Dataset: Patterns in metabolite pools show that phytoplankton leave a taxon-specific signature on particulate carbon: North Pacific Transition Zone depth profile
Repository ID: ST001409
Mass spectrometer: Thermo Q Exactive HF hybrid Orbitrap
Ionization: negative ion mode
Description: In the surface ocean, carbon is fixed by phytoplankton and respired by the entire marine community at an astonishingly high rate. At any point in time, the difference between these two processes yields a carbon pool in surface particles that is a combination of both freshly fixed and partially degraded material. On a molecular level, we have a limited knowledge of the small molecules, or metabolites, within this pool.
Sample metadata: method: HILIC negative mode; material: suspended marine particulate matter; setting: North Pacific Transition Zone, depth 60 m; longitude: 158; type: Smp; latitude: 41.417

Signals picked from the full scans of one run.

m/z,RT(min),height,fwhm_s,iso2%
60.967,20.23,1.4e6,5,-
61.017,20.25,9.9e5,9,-
61.017,20.26,9.2e5,6,-
107.035,20.28,1.2e6,6,-
60.983,20.29,9.4e5,13,-
133.984,20.35,6.5e5,231,-
61.115,20.40,7.8e5,38,-
60.870,20.40,7.7e5,5,-
60.983,20.43,9.3e5,8,-
190.975,20.48,5.4e5,225,-
145.051,20.51,7.8e5,8,-
68.013,20.51,7.6e5,8,-
92.024,20.51,6.1e5,9,-
105.045,20.51,5.1e5,8,-
122.035,20.51,4.7e5,5,-
135.944,20.52,5.4e5,176,-
60.870,20.61,6.3e5,11,-
82.029,20.63,5.3e5,14,-
98.966,20.64,2.7e6,35,-
60.983,20.81,1.1e6,8,-
61.017,20.82,1.0e6,5,-
60.967,20.91,1.4e6,9,-
61.017,20.91,1.2e6,6,-
60.983,20.91,1.0e6,8,-
60.967,20.93,1.2e6,9,-
60.870,20.96,6.6e5,14,-
60.967,21.02,1.2e6,5,-
61.017,21.04,1.2e6,5,-
114.935,21.04,7.3e5,106,-
94.980,21.07,7.0e5,81,-
60.983,21.22,8.9e5,6,-
60.870,21.22,7.5e5,5,-
92.024,21.22,6.3e5,13,-
145.051,21.22,5.6e5,18,-
122.035,21.22,4.9e5,10,-
60.870,21.25,6.1e5,4,-
98.966,21.31,1.9e6,10,-
132.983,21.32,2.2e6,21,-
60.983,21.34,1.1e6,12,-
60.870,21.34,8.0e5,8,-
60.967,21.35,1.2e6,5,-
76.990,21.38,1.3e6,387,-
122.035,21.48,5.9e5,5,-
60.982,21.49,6.9e5,4,-
136.051,21.51,7.4e5,5,-
98.966,21.52,1.8e6,9,-
61.017,21.55,7.9e5,8,-
60.983,21.57,1.1e6,6,-
60.992,21.60,6.5e8,648,-
132.983,21.61,2.1e6,13,-
61.001,21.63,8.1e5,6,-
114.935,21.66,7.0e5,24,-
62.996,21.67,7.3e6,437,-
90.970,21.72,1.7e6,186,-
61.995,21.79,9.7e6,441,-
98.966,21.79,1.9e6,16,-
132.983,21.84,2.3e6,15,-
61.017,21.84,1.4e6,9,-
60.967,21.85,1.7e6,5,-
98.966,21.88,1.7e6,9,-
60.870,21.88,7.3e5,12,-
74.993,21.90,8.0e6,396,-
106.040,21.98,5.5e7,4,-
107.035,21.98,2.2e7,4,-
145.051,21.98,7.7e6,4,-
132.056,21.98,6.8e6,4,-
131.035,21.98,5.3e6,3,-
163.062,21.98,4.8e6,3,-
120.056,21.98,3.9e6,4,-
118.040,21.98,3.8e6,3,-
175.062,21.98,3.7e6,4,-
121.051,21.98,3.6e6,4,-
133.051,21.98,3.3e6,4,-
123.055,21.98,3.3e6,3,-
130.040,21.98,3.1e6,4,-
82.040,21.98,2.7e6,3,-
162.067,21.98,2.4e6,4,-
157.051,21.98,2.4e6,4,-
159.067,21.98,2.3e6,4,-
160.051,21.98,2.2e6,4,-
147.067,21.98,2.0e6,4,-
189.078,21.98,2.0e6,3,-
138.067,21.98,2.0e6,4,-
177.078,21.98,1.8e6,4,-
187.062,21.98,1.8e6,3,-
171.067,21.98,1.8e6,4,-
202.073,21.98,1.8e6,3,-
205.073,21.98,1.5e6,4,-
172.062,21.98,1.2e6,5,-
144.056,21.98,9.9e5,5,-
186.078,21.98,9.4e5,4,-
134.072,21.98,8.1e5,6,-
173.083,21.98,7.8e5,4,-
184.063,21.98,7.5e5,4,-
